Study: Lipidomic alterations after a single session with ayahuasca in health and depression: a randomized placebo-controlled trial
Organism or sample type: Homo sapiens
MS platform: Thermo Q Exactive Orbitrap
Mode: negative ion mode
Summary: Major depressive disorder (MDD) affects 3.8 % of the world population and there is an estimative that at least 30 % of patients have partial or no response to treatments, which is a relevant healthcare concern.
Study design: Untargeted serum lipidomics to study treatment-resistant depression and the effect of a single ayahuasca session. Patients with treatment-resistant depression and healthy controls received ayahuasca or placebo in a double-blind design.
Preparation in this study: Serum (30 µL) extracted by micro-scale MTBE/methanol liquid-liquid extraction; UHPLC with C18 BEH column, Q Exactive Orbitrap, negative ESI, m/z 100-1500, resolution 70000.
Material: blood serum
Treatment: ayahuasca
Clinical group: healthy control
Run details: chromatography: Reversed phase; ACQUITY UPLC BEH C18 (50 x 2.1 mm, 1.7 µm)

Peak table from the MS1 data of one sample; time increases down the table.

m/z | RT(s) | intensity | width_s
224.0233 | 550 | 1.5e5 | 10
209.0044 | 550 | 1.4e5 | 24
359.2079 | 550 | 1.3e5 | 8
226.1448 | 550 | 1.2e5 | 17
339.3268 | 551 | 4.5e5 | 17
216.9177 | 551 | 2.1e5 | 75
329.1606 | 551 | 2.1e5 | 43
365.3426 | 551 | 1.9e5 | 4
517.2796 | 551 | 1.9e5 | 6
209.9691 | 551 | 1.7e5 | 16
778.5876 | 551 | 1.7e5 | 17
872.6299 | 552 | 2.2e5 | 31
803.2636 | 552 | 2.1e5 | 6
403.2337 | 552 | 1.5e5 | 5
253.1447 | 552 | 1.3e5 | 4
287.9113 | 552 | 1.2e5 | 6
264.9463 | 552 | 1.4e5 | 5
285.2075 | 552 | 1.3e5 | 5
532.2866 | 552 | 1.1e5 | 6
315.9273 | 552 | 1.0e5 | 6
356.9651 | 553 | 1.8e5 | 7
457.2448 | 553 | 1.3e5 | 5
283.1553 | 553 | 1.2e5 | 11
159.1027 | 553 | 1.1e5 | 3
256.9461 | 554 | 1.7e5 | 6
545.0151 | 554 | 1.6e5 | 8
215.1289 | 554 | 1.5e5 | 32
259.1191 | 554 | 1.5e5 | 6
171.0200 | 554 | 1.2e5 | 14
209.0671 | 554 | 1.1e5 | 9
522.2388 | 554 | 1.1e5 | 7
694.3027 | 554 | 9.9e4 | 8
359.1712 | 555 | 1.9e5 | 15
684.5969 | 555 | 1.8e5 | 22
123.9020 | 555 | 1.7e5 | 51
433.3170 | 555 | 1.5e5 | 20
313.2390 | 555 | 1.5e5 | 7
345.1924 | 555 | 1.1e5 | 7
642.5426 | 556 | 2.4e5 | 7
203.0297 | 556 | 2.3e5 | 97
548.3145 | 556 | 2.2e5 | 14
868.6074 | 556 | 1.7e5 | 40
816.5760 | 556 | 1.5e5 | 5
411.3485 | 556 | 1.2e5 | 7
381.3739 | 557 | 2.8e5 | 32
343.1761 | 557 | 1.5e5 | 5
428.9153 | 557 | 1.4e5 | 5
248.0800 | 557 | 1.8e5 | 14
415.2337 | 557 | 1.8e5 | 32
548.2983 | 557 | 1.7e5 | 5
245.9969 | 557 | 1.6e5 | 7
579.5352 | 557 | 1.6e5 | 29
224.9930 | 557 | 1.5e5 | 41
134.8651 | 557 | 1.1e5 | 5
508.4816 | 557 | 1.1e5 | 4
142.0120 | 557 | 9.1e4 | 7
156.9441 | 558 | 1.4e5 | 23
280.9742 | 558 | 1.4e5 | 15
619.3262 | 558 | 1.4e5 | 7
255.1239 | 558 | 1.0e5 | 6
174.9925 | 559 | 1.6e5 | 21
279.0393 | 559 | 1.2e5 | 9
412.9510 | 559 | 1.1e5 | 9
141.0245 | 559 | 1.1e5 | 6
371.1709 | 559 | 1.0e5 | 10
360.0170 | 559 | 2.1e5 | 80
639.5688 | 560 | 3.7e5 | 12
547.2967 | 560 | 2.1e5 | 4
441.0182 | 561 | 1.8e5 | 41
677.2912 | 561 | 1.4e5 | 7
178.0955 | 561 | 1.4e5 | 10
449.0985 | 562 | 1.9e5 | 22
642.2638 | 562 | 1.6e5 | 16
173.0818 | 562 | 1.5e5 | 17
390.2952 | 562 | 1.3e5 | 20
225.1133 | 562 | 1.1e5 | 4
196.9944 | 562 | 2.0e5 | 23
126.9872 | 562 | 1.4e5 | 13
314.9156 | 562 | 1.3e5 | 4
893.6112 | 563 | 1.9e5 | 28
204.0265 | 563 | 1.6e5 | 14
517.2797 | 563 | 1.3e5 | 20
327.2541 | 563 | 9.7e4 | 5
213.0154 | 564 | 1.6e5 | 13
227.0926 | 564 | 1.4e5 | 6
407.2647 | 564 | 1.1e5 | 7
118.0411 | 564 | 8.3e4 | 9
264.9463 | 565 | 1.6e5 | 21
285.2710 | 565 | 1.5e5 | 26
378.9849 | 565 | 1.5e5 | 25
369.3010 | 565 | 1.4e5 | 14
285.2074 | 565 | 1.4e5 | 14
363.0425 | 565 | 1.4e5 | 5
298.2470 | 565 | 1.3e5 | 17
127.0765 | 565 | 1.1e5 | 6
364.9857 | 565 | 1.1e5 | 11
892.6074 | 565 | 2.8e5 | 35
159.1025 | 565 | 1.5e5 | 9
311.9018 | 565 | 1.3e5 | 12
197.9632 | 565 | 1.1e5 | 7
137.0275 | 566 | 4.4e5 | 10
345.1556 | 566 | 1.6e5 | 11
568.3532 | 566 | 1.4e5 | 14
694.2483 | 566 | 1.4e5 | 10
163.0401 | 567 | 1.1e5 | 12
461.2402 | 567 | 9.7e4 | 14
743.2945 | 567 | 1.7e5 | 20
465.5821 | 567 | 1.6e5 | 8
651.2473 | 567 | 1.2e5 | 9
403.2335 | 567 | 1.2e5 | 8
176.9810 | 568 | 1.8e5 | 38
547.2960 | 568 | 1.7e5 | 6
802.2652 | 568 | 1.6e5 | 35
535.3862 | 568 | 1.6e5 | 16
217.0171 | 568 | 1.6e5 | 61
768.3163 | 568 | 1.4e5 | 7
742.2992 | 568 | 1.3e5 | 13
532.9823 | 568 | 1.2e5 | 32
183.0046 | 568 | 1.2e5 | 7
677.2917 | 568 | 1.2e5 | 4
344.9991 | 568 | 1.0e5 | 7
533.2942 | 568 | 8.8e4 | 7
407.2927 | 568 | 8.6e4 | 6
217.1081 | 569 | 1.3e5 | 6
686.5681 | 569 | 1.2e5 | 9
393.1714 | 569 | 1.1e5 | 6
496.3393 | 569 | 1.1e5 | 4
216.9886 | 570 | 1.3e5 | 3
202.9971 | 570 | 1.8e5 | 32
389.1819 | 570 | 1.8e5 | 16
113.0609 | 570 | 1.5e5 | 45
168.0301 | 570 | 1.4e5 | 7
377.0036 | 570 | 1.4e5 | 5
684.5977 | 570 | 1.4e5 | 4
767.2868 | 570 | 1.4e5 | 12
186.1137 | 570 | 1.2e5 | 15
492.2467 | 570 | 1.1e5 | 16
137.0275 | 571 | 3.7e5 | 5
387.3299 | 571 | 1.3e5 | 7
224.0234 | 571 | 1.3e5 | 4
301.1294 | 571 | 1.1e5 | 7
371.1709 | 571 | 1.1e5 | 4
920.6330 | 572 | 2.5e5 | 4
203.9827 | 572 | 1.7e5 | 20
169.0169 | 572 | 1.4e5 | 17
223.0283 | 572 | 1.3e5 | 8
630.3421 | 572 | 1.1e5 | 7
209.0672 | 572 | 1.1e5 | 7
445.2435 | 572 | 8.9e4 | 7
846.6202 | 573 | 1.4e5 | 33
245.1031 | 573 | 1.2e5 | 20
623.5631 | 573 | 1.1e5 | 15
255.1241 | 573 | 1.1e5 | 4
157.0506 | 574 | 1.4e5 | 26
200.1737 | 574 | 1.2e5 | 6
375.2027 | 574 | 1.0e5 | 9
156.9985 | 575 | 1.6e5 | 52
271.1190 | 575 | 1.5e5 | 19
257.0521 | 575 | 9.4e4 | 5
279.9182 | 576 | 3.3e5 | 4
317.1970 | 576 | 1.3e5 | 11
765.3414 | 576 | 1.3e5 | 15
621.0022 | 576 | 1.2e5 | 7
285.2077 | 576 | 1.1e5 | 4
137.0275 | 577 | 4.7e5 | 27
693.3014 | 577 | 1.5e5 | 6
216.9888 | 577 | 1.5e5 | 7
122.0330 | 577 | 1.4e5 | 4
465.3522 | 577 | 1.4e5 | 5
673.3484 | 577 | 1.3e5 | 11
285.1346 | 577 | 1.2e5 | 13
293.8915 | 577 | 1.1e5 | 10
465.5801 | 577 | 1.1e5 | 6
161.0456 | 577 | 1.0e5 | 5
275.1503 | 577 | 9.6e4 | 5
331.1763 | 578 | 1.5e5 | 34
471.2919 | 578 | 1.5e5 | 9
287.9117 | 578 | 1.5e5 | 22
229.1080 | 578 | 1.3e5 | 7
346.8786 | 578 | 1.3e5 | 5
213.0156 | 578 | 1.2e5 | 11
289.1296 | 578 | 1.2e5 | 7
512.3283 | 578 | 1.1e5 | 3
343.1760 | 578 | 1.1e5 | 14
723.2860 | 578 | 1.0e5 | 6
171.0201 | 578 | 9.7e4 | 19
100.9336 | 578 | 8.1e4 | 7
125.0972 | 578 | 1.5e5 | 41
134.8652 | 578 | 1.5e5 | 35
448.9971 | 578 | 1.4e5 | 21
748.3317 | 578 | 1.3e5 | 18
301.1295 | 578 | 1.3e5 | 5
486.3101 | 578 | 1.2e5 | 12
761.5958 | 578 | 1.1e5 | 3
173.1183 | 579 | 1.6e5 | 32
803.2625 | 579 | 1.5e5 | 25
327.2543 | 579 | 1.3e5 | 6
180.0667 | 580 | 1.4e5 | 28
853.5903 | 580 | 1.2e5 | 8
229.1444 | 580 | 1.1e5 | 12
156.0051 | 580 | 1.1e5 | 31
418.9137 | 580 | 1.0e5 | 10
359.2078 | 580 | 1.0e5 | 5
463.3284 | 580 | 1.4e5 | 9
893.6114 | 580 | 1.4e5 | 7
204.0264 | 580 | 1.2e5 | 17
830.5916 | 580 | 1.2e5 | 7
173.0819 | 580 | 1.0e5 | 4
171.0664 | 580 | 8.7e4 | 7
711.3039 | 580 | 8.6e4 | 6
141.0111 | 581 | 2.8e5 | 10
661.3479 | 581 | 1.0e5 | 8
390.2949 | 581 | 1.0e5 | 12
369.3014 | 581 | 9.5e4 | 12
145.0869 | 581 | 8.7e4 | 4
677.2908 | 582 | 9.2e4 | 7
127.0401 | 583 | 1.5e5 | 34
361.0120 | 583 | 1.3e5 | 19
243.1601 | 583 | 1.3e5 | 21
375.1663 | 583 | 1.2e5 | 13
141.0243 | 583 | 1.0e5 | 5
301.2022 | 583 | 9.4e4 | 12
817.6442 | 583 | 1.9e5 | 5
224.9931 | 583 | 1.4e5 | 9
269.0133 | 583 | 1.3e5 | 19
285.2075 | 583 | 1.1e5 | 4
216.0044 | 583 | 1.1e5 | 7
379.2526 | 583 | 1.0e5 | 4
187.1340 | 583 | 9.2e4 | 9
169.9288 | 584 | 3.7e5 | 48
141.0114 | 584 | 2.8e5 | 14
328.9590 | 584 | 1.9e5 | 38
248.0801 | 584 | 1.6e5 | 6
377.0039 | 584 | 1.3e5 | 12
419.2294 | 584 | 1.2e5 | 7
341.1966 | 584 | 1.2e5 | 19
509.3160 | 584 | 1.2e5 | 11
407.2657 | 584 | 1.1e5 | 6
659.3707 | 584 | 1.1e5 | 12
221.9993 | 584 | 1.0e5 | 13
524.9823 | 584 | 9.9e4 | 6
216.9168 | 585 | 1.7e5 | 23
457.9991 | 585 | 1.7e5 | 20
264.9462 | 585 | 9.2e4 | 6
423.3845 | 586 | 1.7e5 | 17
603.3064 | 586 | 1.6e5 | 19
173.0455 | 586 | 1.3e5 | 6
378.9853 | 586 | 1.3e5 | 9
268.9016 | 586 | 1.3e5 | 16
621.0015 | 586 | 1.1e5 | 8
512.3280 | 586 | 1.1e5 | 6
279.9182 | 587 | 5.3e5 | 4
159.1026 | 587 | 1.1e5 | 6
241.1809 | 587 | 1.0e5 | 12
249.1494 | 587 | 9.8e4 | 6
443.2283 | 587 | 7.9e4 | 5
217.0902 | 588 | 1.6e5 | 26
225.1135 | 588 | 1.4e5 | 8
126.9051 | 588 | 1.8e5 | 58
389.1820 | 588 | 1.4e5 | 10
526.3319 | 588 | 1.2e5 | 15
194.9888 | 588 | 1.2e5 | 14
229.1080 | 588 | 1.1e5 | 7
209.9343 | 588 | 1.0e5 | 12
291.0078 | 589 | 1.3e5 | 6
363.2030 | 589 | 9.4e4 | 4
364.8892 | 590 | 1.4e5 | 34
289.1294 | 590 | 1.1e5 | 9
415.1976 | 590 | 1.0e5 | 6
330.9473 | 590 | 8.4e4 | 4
216.9194 | 591 | 1.6e5 | 20
471.2924 | 591 | 1.5e5 | 15
767.2858 | 591 | 1.3e5 | 6
182.9887 | 591 | 1.2e5 | 16
140.9727 | 591 | 1.2e5 | 22
412.9507 | 591 | 1.2e5 | 22
229.1443 | 591 | 1.0e5 | 7
186.1136 | 591 | 1.0e5 | 7
495.4422 | 591 | 9.8e4 | 4
141.0627 | 591 | 9.3e4 | 4
778.5879 | 591 | 1.6e5 | 7
162.0197 | 591 | 1.5e5 | 32
215.1290 | 591 | 1.3e5 | 13
558.3024 | 591 | 1.3e5 | 15
453.3951 | 591 | 1.0e5 | 12
313.2388 | 591 | 9.5e4 | 4
733.5496 | 592 | 4.9e5 | 21
300.2627 | 592 | 1.6e5 | 34
197.9632 | 592 | 1.3e5 | 18
270.2524 | 592 | 1.2e5 | 13
276.9315 | 592 | 1.1e5 | 38
168.0302 | 592 | 1.1e5 | 16
255.1239 | 592 | 1.0e5 | 7
216.9889 | 593 | 1.7e5 | 22
693.2466 | 593 | 1.6e5 | 18
637.3057 | 593 | 1.5e5 | 26
203.9828 | 593 | 1.4e5 | 19
418.3259 | 593 | 1.4e5 | 19
459.2606 | 593 | 1.3e5 | 10
817.6440 | 593 | 1.2e5 | 11
473.2791 | 593 | 1.2e5 | 8
275.0264 | 593 | 1.0e5 | 4
184.0980 | 593 | 8.9e4 | 5
353.3426 | 594 | 2.8e5 | 35
487.4008 | 594 | 2.0e5 | 3
315.9274 | 594 | 1.3e5 | 8
463.3284 | 594 | 1.2e5 | 7
743.2956 | 594 | 1.1e5 | 6
239.0961 | 594 | 8.9e4 | 8
227.0927 | 594 | 8.5e4 | 7
336.9519 | 594 | 1.1e5 | 12
298.2471 | 594 | 1.0e5 | 5
209.0672 | 595 | 1.2e5 | 16
475.2546 | 595 | 1.2e5 | 15
294.1793 | 595 | 1.1e5 | 6
359.0844 | 595 | 1.1e5 | 5
467.2864 | 596 | 1.6e5 | 8
255.9490 | 596 | 1.4e5 | 38
301.9809 | 596 | 1.1e5 | 10
341.1964 | 596 | 1.1e5 | 4
187.1341 | 596 | 9.4e4 | 10
379.0550 | 596 | 9.2e4 | 6
545.2830 | 596 | 9.2e4 | 6
301.0778 | 596 | 1.8e5 | 53
486.3098 | 596 | 1.4e5 | 6
403.2335 | 596 | 1.1e5 | 25
619.5676 | 596 | 1.1e5 | 9
282.2524 | 596 | 1.1e5 | 6
363.0427 | 596 | 1.1e5 | 6
393.1713 | 596 | 1.1e5 | 10
457.9991 | 596 | 1.0e5 | 5
178.0956 | 596 | 1.0e5 | 11
209.9691 | 597 | 1.5e5 | 31
346.8791 | 597 | 1.2e5 | 7
317.1968 | 597 | 1.0e5 | 10
393.2677 | 597 | 9.3e4 | 5
148.9701 | 598 | 1.2e5 | 8
224.9929 | 598 | 1.1e5 | 5
267.2332 | 598 | 1.1e5 | 8
645.5531 | 599 | 2.4e5 | 12
431.2287 | 599 | 2.2e5 | 36
664.3806 | 599 | 1.6e5 | 9
221.0668 | 599 | 1.3e5 | 8
231.0874 | 599 | 1.1e5 | 6
777.6167 | 599 | 1.6e5 | 13
279.0393 | 599 | 1.5e5 | 28
303.1453 | 599 | 1.4e5 | 10
358.9464 | 599 | 1.2e5 | 5
168.0303 | 599 | 1.2e5 | 9
510.9180 | 599 | 1.1e5 | 7
141.0124 | 600 | 1.6e5 | 9
276.9315 | 600 | 1.6e5 | 9
157.0506 | 600 | 1.4e5 | 28
330.9471 | 600 | 1.2e5 | 11
653.5834 | 601 | 2.5e5 | 9
285.2073 | 601 | 1.5e5 | 14
287.9118 | 601 | 1.3e5 | 5
659.5507 | 601 | 1.1e5 | 10
276.9431 | 601 | 9.9e4 | 5
313.9312 | 602 | 2.6e5 | 57
442.9803 | 602 | 1.6e5 | 9
584.3836 | 602 | 1.5e5 | 14
686.5693 | 602 | 1.3e5 | 12
301.0109 | 602 | 1.1e5 | 8
408.8699 | 602 | 1.2e5 | 10
137.0274 | 603 | 4.7e5 | 6
354.0139 | 603 | 1.9e5 | 62
239.1289 | 603 | 1.7e5 | 54
173.1183 | 603 | 1.4e5 | 6
869.6110 | 603 | 1.3e5 | 9
194.9888 | 603 | 1.2e5 | 4
353.9294 | 603 | 1.2e5 | 7
122.0329 | 603 | 1.1e5 | 5
156.9985 | 604 | 1.8e5 | 6
437.2765 | 604 | 1.5e5 | 43
227.1290 | 604 | 1.1e5 | 7
379.2523 | 604 | 1.5e5 | 18
155.1078 | 604 | 1.2e5 | 8
313.0789 | 605 | 1.7e5 | 5
428.9152 | 605 | 1.5e5 | 21
216.9159 | 605 | 1.4e5 | 7
131.0714 | 605 | 1.1e5 | 5
141.0113 | 606 | 2.8e5 | 36
648.3249 | 606 | 2.2e5 | 5
449.0982 | 606 | 2.1e5 | 46
375.2027 | 606 | 1.6e5 | 30
674.3497 | 606 | 1.6e5 | 7
217.1082 | 606 | 1.6e5 | 34
713.3007 | 606 | 1.3e5 | 12
209.0672 | 606 | 1.1e5 | 7
549.5254 | 607 | 5.2e5 | 15
319.0340 | 607 | 2.9e5 | 8
387.2028 | 607 | 2.3e5 | 24
698.3292 | 607 | 2.1e5 | 22
229.1081 | 607 | 1.7e5 | 22
879.2797 | 607 | 1.7e5 | 7
509.3162 | 607 | 1.6e5 | 17
371.2080 | 607 | 1.6e5 | 7
141.0614 | 607 | 1.5e5 | 36
243.1603 | 607 | 1.5e5 | 11
